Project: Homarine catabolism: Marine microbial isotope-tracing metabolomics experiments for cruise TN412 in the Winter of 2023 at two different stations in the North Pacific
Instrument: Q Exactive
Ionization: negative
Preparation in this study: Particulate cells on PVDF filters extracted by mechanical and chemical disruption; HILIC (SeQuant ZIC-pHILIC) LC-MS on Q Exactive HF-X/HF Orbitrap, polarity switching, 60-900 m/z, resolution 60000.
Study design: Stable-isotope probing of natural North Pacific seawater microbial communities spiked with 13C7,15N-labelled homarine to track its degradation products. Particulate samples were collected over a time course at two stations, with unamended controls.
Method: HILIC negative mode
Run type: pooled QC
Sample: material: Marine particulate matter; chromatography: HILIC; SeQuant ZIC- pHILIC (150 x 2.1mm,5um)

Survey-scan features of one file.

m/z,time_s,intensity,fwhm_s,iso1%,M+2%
406.903,760,5.6e4,30,-,-
399.037,760,4.0e4,10,-,-
328.926,760,3.0e4,5,-,-
105.045,761,4.2e4,11,-,-
129.018,761,3.7e4,7,-,-
313.985,762,8.8e4,18,-,-
173.044,762,7.4e4,15,-,-
241.996,762,4.4e4,14,-,-
465.009,762,3.1e4,9,-,-
273.992,763,1.6e5,16,-,-
359.045,763,1.3e5,10,-,-
150.058,763,1.1e5,8,-,-
103.052,764,8.6e4,8,-,-
129.031,764,8.2e4,6,-,-
133.051,764,7.4e4,10,-,-
337.063,765,2.1e5,8,-,-
149.055,765,1.4e5,8,-,-
107.065,765,1.3e5,7,-,-
151.056,765,1.3e5,9,-,-
321.095,765,7.6e4,9,-,-
202.003,765,6.4e4,12,-,-
365.059,765,4.8e4,8,-,-
316.078,765,4.8e4,8,-,-
214.034,765,4.7e4,15,-,-
211.277,765,4.3e4,64,-,-
174.041,766,1.2e5,11,-,-
181.014,766,1.1e5,7,-,-
134.048,766,8.5e4,10,-,-
106.068,766,7.8e4,9,-,-
169.024,766,7.3e4,14,-,-
231.023,766,6.7e4,9,-,-
343.077,766,5.4e4,8,-,-
320.098,766,4.5e4,7,-,-
209.017,766,4.1e4,13,-,-
100.039,766,2.4e4,6,-,-
131.082,766,8.4e4,8,-,-
135.970,766,3.8e4,26,-,-
61.002,767,1.7e5,6,-,-
194.996,767,8.7e4,9,-,-
61.027,767,7.8e4,29,-,-
